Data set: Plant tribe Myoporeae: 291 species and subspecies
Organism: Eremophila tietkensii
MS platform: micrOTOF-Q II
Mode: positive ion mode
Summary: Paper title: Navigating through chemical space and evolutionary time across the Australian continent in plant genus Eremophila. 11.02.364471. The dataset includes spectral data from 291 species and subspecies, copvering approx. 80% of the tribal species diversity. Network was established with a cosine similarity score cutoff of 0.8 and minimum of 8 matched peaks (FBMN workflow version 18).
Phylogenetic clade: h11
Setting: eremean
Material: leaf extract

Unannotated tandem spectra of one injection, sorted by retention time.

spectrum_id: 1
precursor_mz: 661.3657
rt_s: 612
masses: [257.117, 258.121, 313.179, 314.182]
heights: [47, 9, 100, 19]

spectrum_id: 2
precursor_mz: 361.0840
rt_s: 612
masses: [127.109, 169.010, 225.126, 227.107, 237.177, 247.101, 295.176, 300.060, 313.182, 314.199, 316.262, 331.034, 331.076, 331.185, 345.064, 345.124, 345.210, 345.297, 346.069, 347.069, 348.069]
heights: [19, 11, 21, 9, 6, 8, 12, 17, 29, 7, 7, 9, 8, 11, 25, 15, 56, 10, 100, 13, 6]

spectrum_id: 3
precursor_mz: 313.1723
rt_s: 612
masses: [69.069, 81.070, 95.084, 119.085, 129.069, 142.079, 143.084, 145.103, 155.048, 155.086, 156.052, 156.091, 157.102, 168.089, 169.069, 169.098, 170.074, 171.079, 171.114, 173.094, 181.101, 183.081, 183.116, 197.129, 198.143, 211.111, 223.149, 225.127, 226.136, 229.122, 239.101, 243.142, 257.116, 258.122, 271.136, 285.197]
heights: [7, 5, 5, 8, 4, 18, 11, 5, 31, 15, 4, 9, 17, 4, 10, 13, 26, 6, 8, 4, 8, 4, 28, 6, 5, 18, 4, 4, 10, 4, 4, 11, 100, 19, 15, 4]

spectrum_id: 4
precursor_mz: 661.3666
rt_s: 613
masses: [257.117, 258.121, 313.179, 314.183]
heights: [48, 9, 100, 20]

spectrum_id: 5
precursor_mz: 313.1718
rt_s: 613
masses: [81.069, 95.085, 105.069, 119.088, 129.071, 141.067, 142.078, 143.083, 145.100, 155.050, 155.081, 156.052, 156.089, 157.101, 158.102, 169.065, 169.092, 170.072, 171.076, 171.120, 181.103, 183.119, 184.116, 197.135, 198.140, 211.112, 212.112, 225.125, 225.161, 226.132, 239.108, 243.138, 257.116, 258.124, 271.129, 285.180]
heights: [4, 5, 5, 6, 8, 5, 11, 14, 9, 31, 16, 5, 7, 22, 4, 14, 12, 17, 5, 7, 4, 31, 5, 5, 6, 18, 4, 4, 5, 10, 4, 13, 100, 19, 17, 4]

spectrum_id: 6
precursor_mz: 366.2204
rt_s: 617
masses: [109.101, 117.076, 131.082, 161.057, 173.064, 187.069, 195.137, 201.095, 203.070, 204.077, 211.131, 230.123, 239.109, 240.103, 243.099, 245.125, 257.117, 258.120, 269.149, 270.113, 275.134, 277.154, 295.180, 296.179, 313.179, 314.181, 331.195, 347.188, 348.243]
heights: [6, 4, 5, 10, 6, 4, 6, 5, 45, 5, 4, 5, 11, 7, 5, 4, 83, 15, 6, 4, 5, 6, 6, 4, 100, 29, 7, 7, 4]

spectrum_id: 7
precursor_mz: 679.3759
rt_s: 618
masses: [239.102, 257.117, 258.120, 295.182, 313.179, 314.182, 314.229, 315.194, 607.342, 625.419, 662.354]
heights: [3, 77, 11, 3, 100, 20, 6, 4, 4, 4, 3]

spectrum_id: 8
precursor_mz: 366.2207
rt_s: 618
masses: [109.101, 117.070, 143.088, 149.062, 161.058, 173.062, 175.077, 187.072, 189.084, 203.068, 204.069, 217.083, 225.088, 227.100, 239.105, 240.115, 243.103, 257.116, 258.120, 295.164, 296.177, 313.180, 314.180, 314.225, 330.001, 331.184, 331.222, 364.223]
heights: [5, 9, 4, 5, 12, 3, 6, 4, 6, 47, 6, 4, 4, 4, 15, 5, 3, 80, 12, 11, 6, 100, 17, 9, 3, 3, 4, 3]

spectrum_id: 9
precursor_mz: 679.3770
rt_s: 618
masses: [131.098, 257.118, 258.120, 275.129, 313.179, 314.183, 315.198, 331.193, 625.345, 643.347]
heights: [3, 68, 14, 3, 100, 22, 4, 6, 3, 5]

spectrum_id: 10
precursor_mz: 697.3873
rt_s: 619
masses: [229.124, 257.116, 258.122, 295.169, 313.179, 314.182, 315.178, 331.185, 625.349]
heights: [3, 100, 14, 6, 90, 30, 3, 7, 5]

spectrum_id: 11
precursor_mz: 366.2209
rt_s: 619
masses: [95.084, 107.091, 109.101, 117.063, 123.126, 131.095, 131.116, 146.101, 149.021, 161.059, 162.061, 169.092, 173.065, 175.073, 187.077, 189.091, 197.092, 199.104, 203.067, 204.073, 229.120, 239.105, 245.116, 257.117, 258.126, 259.151, 292.153, 295.159, 296.171, 313.181, 314.181, 315.192, 331.191, 331.230, 333.215, 347.207]
heights: [5, 6, 5, 7, 6, 5, 5, 4, 5, 20, 4, 5, 9, 10, 5, 6, 5, 5, 75, 12, 7, 20, 6, 100, 20, 4, 5, 15, 7, 99, 19, 4, 5, 6, 4, 4]

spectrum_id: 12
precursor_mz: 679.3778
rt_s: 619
masses: [257.117, 258.124, 258.185, 295.173, 295.217, 313.180, 314.184, 315.194, 331.196, 607.332, 625.342, 625.417, 643.371]
heights: [96, 16, 6, 4, 4, 100, 17, 4, 4, 4, 5, 3, 5]

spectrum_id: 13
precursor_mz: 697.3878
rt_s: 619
masses: [161.984, 257.117, 258.129, 295.173, 313.182, 313.281, 314.180, 315.190, 331.192, 643.365]
heights: [3, 100, 10, 5, 86, 5, 30, 5, 8, 4]

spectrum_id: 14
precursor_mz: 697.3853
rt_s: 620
masses: [221.088, 257.117, 258.120, 259.167, 295.167, 313.181, 314.181, 315.180, 318.250, 331.194, 331.248, 607.333]
heights: [4, 95, 13, 3, 5, 100, 20, 7, 3, 3, 4, 4]

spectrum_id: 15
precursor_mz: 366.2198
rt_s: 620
masses: [109.098, 117.068, 143.086, 145.098, 147.102, 149.060, 159.113, 161.060, 163.081, 172.076, 181.099, 187.075, 195.116, 197.105, 203.071, 204.071, 209.135, 211.143, 213.088, 217.105, 225.097, 225.120, 239.109, 240.104, 245.117, 257.118, 258.122, 295.167, 296.171, 296.243, 313.180, 313.278, 314.184, 315.198]
heights: [7, 11, 9, 4, 5, 4, 4, 12, 5, 4, 6, 5, 4, 3, 33, 6, 4, 3, 7, 4, 4, 5, 15, 6, 5, 77, 15, 11, 9, 4, 100, 8, 28, 5]

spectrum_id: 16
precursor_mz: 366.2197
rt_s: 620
masses: [69.068, 109.104, 117.070, 119.086, 121.103, 131.080, 135.043, 151.068, 157.070, 159.102, 161.065, 163.073, 169.101, 173.062, 175.091, 182.113, 183.116, 185.092, 189.082, 195.124, 197.132, 199.131, 203.070, 204.078, 213.100, 239.108, 243.134, 257.116, 258.124, 258.245, 295.172, 313.181, 314.180, 314.229, 315.227, 364.280]
heights: [4, 5, 16, 4, 4, 6, 6, 6, 5, 6, 12, 5, 4, 8, 5, 4, 4, 5, 5, 4, 5, 5, 50, 6, 4, 21, 4, 100, 20, 6, 16, 97, 18, 9, 5, 4]

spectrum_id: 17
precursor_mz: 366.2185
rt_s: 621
masses: [69.068, 107.086, 109.099, 111.119, 117.067, 129.070, 135.057, 159.099, 161.059, 173.068, 189.090, 195.117, 196.128, 197.120, 201.093, 203.069, 204.078, 213.095, 215.109, 217.086, 221.092, 239.108, 240.109, 240.161, 243.133, 245.145, 253.116, 257.116, 258.117, 270.115, 295.168, 296.175, 313.179, 314.187, 315.282, 331.185]
heights: [10, 5, 8, 7, 17, 5, 5, 5, 26, 6, 6, 4, 5, 7, 5, 48, 5, 6, 6, 4, 5, 15, 5, 4, 4, 5, 9, 82, 12, 7, 10, 4, 100, 14, 4, 5]

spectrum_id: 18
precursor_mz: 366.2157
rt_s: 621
masses: [109.102, 109.127, 117.069, 131.085, 141.084, 143.085, 149.073, 149.123, 151.069, 155.087, 161.058, 173.102, 183.139, 189.086, 195.124, 203.070, 209.131, 229.120, 239.104, 253.192, 257.116, 258.116, 259.127, 271.127, 275.132, 295.174, 313.180, 314.182, 314.233, 331.188]
heights: [8, 4, 13, 7, 4, 5, 6, 6, 6, 5, 13, 4, 4, 5, 4, 44, 4, 5, 29, 7, 100, 22, 10, 7, 9, 11, 86, 23, 8, 4]

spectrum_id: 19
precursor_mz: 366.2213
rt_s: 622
masses: [69.069, 70.073, 95.050, 109.102, 117.072, 131.082, 135.041, 137.094, 145.103, 149.064, 154.129, 161.071, 171.117, 179.107, 183.112, 187.077, 189.095, 195.113, 203.070, 204.078, 215.106, 225.112, 229.121, 239.107, 240.171, 257.119, 258.117, 267.188, 278.207, 285.188, 295.172, 313.180, 314.183, 315.183, 331.188, 332.189]
heights: [6, 6, 7, 10, 11, 6, 7, 6, 13, 5, 5, 7, 8, 5, 7, 8, 5, 15, 42, 10, 5, 6, 5, 23, 5, 93, 20, 10, 6, 11, 16, 100, 46, 5, 7, 6]

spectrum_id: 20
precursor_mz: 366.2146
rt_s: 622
masses: [69.068, 97.072, 105.098, 109.097, 119.082, 129.072, 135.038, 143.081, 145.124, 149.059, 151.051, 155.087, 157.069, 161.063, 176.080, 183.112, 189.084, 189.141, 195.115, 199.149, 203.071, 204.070, 213.135, 227.111, 239.104, 240.109, 245.125, 253.201, 257.116, 258.119, 259.170, 295.169, 313.181, 314.187, 315.182, 331.207]
heights: [7, 6, 7, 7, 4, 5, 5, 6, 4, 4, 4, 6, 4, 12, 7, 4, 5, 4, 8, 4, 28, 5, 4, 8, 21, 5, 6, 5, 77, 15, 4, 12, 100, 21, 6, 6]

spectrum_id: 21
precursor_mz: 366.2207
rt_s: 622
masses: [69.071, 81.075, 91.055, 93.073, 95.083, 105.068, 111.089, 117.071, 131.086, 135.044, 159.129, 161.058, 169.102, 171.114, 187.071, 195.118, 203.074, 203.125, 204.077, 211.150, 213.119, 217.081, 221.081, 231.135, 239.107, 243.087, 253.124, 257.117, 258.118, 295.172, 296.166, 313.180, 314.184, 331.187]
heights: [6, 4, 4, 3, 4, 4, 4, 14, 3, 4, 4, 9, 3, 4, 4, 5, 29, 4, 7, 3, 4, 3, 4, 5, 19, 5, 5, 79, 13, 9, 3, 100, 19, 4]

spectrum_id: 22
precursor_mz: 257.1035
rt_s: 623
masses: [81.069, 87.048, 91.054, 128.064, 129.069, 131.083, 135.043, 141.069, 142.077, 143.084, 145.065, 147.039, 149.023, 154.076, 155.049, 156.049, 156.089, 157.063, 165.070, 167.085, 168.092, 169.065, 169.100, 170.075, 171.081, 173.058, 174.068, 180.090, 183.078, 183.116, 185.096, 187.074, 193.104, 195.113, 211.115, 239.106]
heights: [5, 5, 3, 9, 15, 4, 12, 20, 33, 11, 5, 5, 4, 10, 100, 17, 6, 4, 4, 8, 14, 7, 12, 15, 7, 7, 3, 4, 4, 10, 4, 6, 6, 3, 4, 5]

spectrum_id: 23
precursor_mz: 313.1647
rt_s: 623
masses: [69.068, 87.044, 95.085, 117.072, 128.062, 129.070, 131.083, 141.072, 142.079, 143.083, 145.062, 145.099, 155.050, 155.089, 156.050, 156.090, 157.100, 159.109, 169.064, 169.099, 170.071, 170.105, 171.078, 172.113, 183.115, 184.117, 197.133, 198.144, 211.111, 226.142, 229.125, 243.137, 257.116, 258.121, 259.128, 271.130]
heights: [6, 6, 5, 6, 5, 9, 5, 8, 12, 18, 5, 16, 28, 9, 5, 5, 15, 5, 21, 17, 14, 5, 9, 5, 31, 5, 6, 9, 17, 8, 5, 8, 100, 15, 7, 10]

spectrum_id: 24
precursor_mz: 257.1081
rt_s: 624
masses: [81.069, 91.052, 105.069, 117.071, 128.061, 129.069, 131.087, 135.043, 141.070, 142.078, 143.084, 145.067, 154.079, 155.049, 156.054, 156.094, 157.057, 159.082, 167.087, 168.091, 169.063, 169.101, 170.073, 171.081, 173.061, 178.077, 183.117, 195.080, 197.090, 211.114, 239.109]
heights: [4, 5, 4, 4, 8, 9, 4, 14, 11, 36, 20, 6, 7, 100, 11, 6, 4, 5, 4, 7, 7, 16, 14, 5, 5, 5, 8, 4, 4, 4, 5]

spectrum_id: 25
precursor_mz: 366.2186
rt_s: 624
masses: [67.051, 69.070, 111.122, 117.070, 118.073, 130.070, 131.084, 133.105, 135.040, 143.087, 145.096, 161.056, 173.059, 175.075, 185.127, 187.075, 195.135, 197.134, 199.075, 201.088, 203.069, 204.076, 214.092, 229.117, 231.113, 239.109, 240.109, 243.093, 245.125, 253.160, 257.117, 258.126, 295.167, 313.181, 314.188, 331.190]
heights: [4, 5, 3, 12, 4, 3, 9, 4, 4, 3, 6, 18, 5, 6, 3, 5, 3, 5, 4, 5, 63, 10, 4, 4, 5, 15, 4, 5, 6, 7, 98, 13, 18, 100, 29, 6]

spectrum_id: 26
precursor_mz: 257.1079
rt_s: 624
masses: [91.053, 115.060, 117.071, 128.062, 129.071, 131.079, 135.044, 141.069, 142.078, 143.085, 145.062, 154.081, 155.049, 156.052, 157.076, 159.040, 159.083, 167.087, 168.094, 169.067, 169.100, 170.072, 171.077, 173.060, 183.118, 193.104, 211.117, 213.086, 239.106]
heights: [5, 4, 7, 9, 12, 4, 15, 17, 50, 11, 5, 6, 100, 18, 5, 3, 5, 7, 5, 9, 11, 17, 8, 5, 9, 4, 3, 4, 6]

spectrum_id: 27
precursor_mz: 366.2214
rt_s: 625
masses: [91.054, 115.058, 117.070, 129.067, 144.055, 145.100, 149.063, 161.059, 169.099, 173.054, 175.098, 187.077, 189.092, 203.070, 204.071, 217.078, 229.130, 239.106, 239.215, 245.114, 246.138, 255.134, 257.118, 258.122, 259.119, 295.169, 296.174, 313.180, 314.182, 315.186, 331.187]
heights: [4, 3, 11, 3, 4, 3, 7, 20, 4, 5, 3, 4, 3, 48, 4, 5, 4, 18, 3, 5, 4, 4, 77, 13, 3, 13, 5, 100, 21, 7, 4]

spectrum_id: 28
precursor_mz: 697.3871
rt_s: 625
masses: [239.096, 257.115, 258.121, 275.123, 313.179, 314.181, 315.187, 331.186, 607.342, 625.360]
heights: [3, 88, 18, 4, 100, 28, 3, 6, 4, 5]

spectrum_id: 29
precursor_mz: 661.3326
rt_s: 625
masses: [227.103, 239.105, 257.115, 258.117, 259.180, 295.170, 313.180, 314.185, 315.179, 331.229, 487.694, 607.341, 625.338]
heights: [4, 5, 100, 14, 4, 7, 95, 30, 4, 3, 4, 4, 7]

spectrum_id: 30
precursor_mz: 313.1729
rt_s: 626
masses: [69.070, 81.069, 93.069, 119.086, 129.071, 142.079, 143.085, 145.099, 155.051, 155.078, 156.094, 157.065, 157.103, 169.067, 169.097, 170.074, 171.076, 171.115, 181.103, 183.078, 183.117, 184.122, 185.093, 195.118, 197.131, 199.133, 211.110, 226.135, 242.127, 243.139, 257.119, 258.115, 270.179, 271.133, 285.181, 295.170]
heights: [7, 9, 7, 7, 6, 11, 17, 13, 31, 18, 8, 6, 15, 16, 18, 14, 7, 10, 7, 7, 27, 5, 10, 10, 6, 6, 28, 11, 6, 14, 100, 17, 5, 14, 7, 6]

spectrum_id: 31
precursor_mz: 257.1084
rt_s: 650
masses: [91.048, 115.056, 117.066, 127.053, 128.062, 129.069, 130.072, 131.083, 135.043, 141.069, 142.075, 143.082, 145.063, 147.078, 149.024, 153.069, 154.082, 155.048, 156.049, 156.093, 157.056, 159.079, 165.094, 166.074, 168.091, 169.066, 169.099, 170.071, 171.086, 172.091, 173.061, 183.136, 195.076, 200.160, 211.121, 213.075]
heights: [6, 7, 20, 9, 5, 20, 6, 7, 11, 21, 43, 22, 9, 6, 6, 9, 10, 100, 7, 7, 6, 13, 6, 7, 16, 11, 14, 12, 12, 6, 7, 11, 6, 7, 5, 6]

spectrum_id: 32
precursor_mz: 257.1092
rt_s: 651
masses: [71.052, 105.067, 107.049, 117.071, 128.064, 129.068, 131.047, 131.083, 135.046, 141.070, 142.076, 143.085, 145.062, 154.074, 155.050, 156.056, 157.061, 157.099, 159.081, 165.079, 168.092, 169.061, 169.101, 170.074, 173.057, 173.094, 174.063, 176.082, 178.079, 183.111, 193.097, 195.111, 211.112, 229.127, 239.115, 243.093]
heights: [6, 8, 7, 9, 7, 10, 7, 10, 12, 13, 39, 25, 7, 9, 100, 11, 12, 7, 5, 5, 7, 15, 18, 9, 10, 5, 6, 6, 6, 8, 6, 8, 6, 7, 5, 6]

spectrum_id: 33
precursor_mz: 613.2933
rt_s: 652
masses: [85.066, 271.131, 289.144, 290.148]
heights: [7, 22, 100, 21]

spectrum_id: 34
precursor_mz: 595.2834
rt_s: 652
masses: [85.063, 253.121, 271.131, 272.134, 289.143, 290.149, 291.151, 559.291]
heights: [4, 11, 25, 4, 100, 22, 3, 4]

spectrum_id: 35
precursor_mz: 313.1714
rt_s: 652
masses: [71.050, 95.085, 117.067, 119.089, 131.050, 142.084, 143.092, 145.100, 151.075, 155.047, 155.085, 156.050, 157.069, 157.102, 169.058, 169.100, 170.073, 181.101, 183.116, 185.089, 193.109, 198.159, 211.107, 243.134, 244.109, 254.056, 255.714, 257.117, 258.115, 271.136, 282.051, 283.048, 295.159, 299.051, 300.065, 301.062]
heights: [7, 10, 6, 9, 8, 7, 7, 6, 6, 23, 11, 6, 5, 9, 8, 9, 14, 8, 24, 7, 5, 5, 17, 17, 6, 38, 6, 56, 9, 9, 100, 6, 6, 6, 50, 6]

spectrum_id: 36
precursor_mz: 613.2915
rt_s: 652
masses: [85.066, 253.122, 271.130, 272.135, 289.144, 290.145, 307.153]
heights: [4, 5, 14, 7, 100, 18, 4]

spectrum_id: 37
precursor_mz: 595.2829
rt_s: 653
masses: [253.125, 271.134, 272.134, 289.144, 290.147, 541.256, 542.269, 559.266]
heights: [5, 26, 5, 100, 16, 6, 4, 3]

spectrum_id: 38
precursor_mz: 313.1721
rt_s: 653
masses: [81.062, 117.069, 129.067, 142.077, 143.085, 155.051, 156.051, 157.103, 157.131, 159.074, 161.097, 169.071, 170.070, 171.080, 183.118, 184.084, 184.114, 189.104, 197.056, 199.112, 205.081, 207.115, 211.104, 212.122, 225.125, 227.138, 242.082, 243.141, 254.054, 257.115, 258.129, 282.053, 283.061, 285.172, 299.060, 300.066]
heights: [8, 8, 8, 15, 29, 27, 7, 10, 7, 9, 8, 7, 14, 12, 23, 12, 11, 7, 8, 9, 6, 12, 17, 6, 7, 9, 6, 10, 54, 100, 10, 94, 11, 8, 10, 49]

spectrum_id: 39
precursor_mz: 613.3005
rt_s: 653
masses: [85.065, 191.061, 213.121, 271.131, 272.120, 289.143, 289.299, 290.142]
heights: [11, 3, 3, 20, 4, 100, 3, 25]

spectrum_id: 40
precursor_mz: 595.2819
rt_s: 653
masses: [85.071, 253.125, 271.132, 272.141, 289.143, 290.146, 290.241, 291.138, 307.160, 541.251, 559.268, 560.330]
heights: [5, 6, 38, 8, 100, 25, 5, 4, 4, 5, 5, 5]
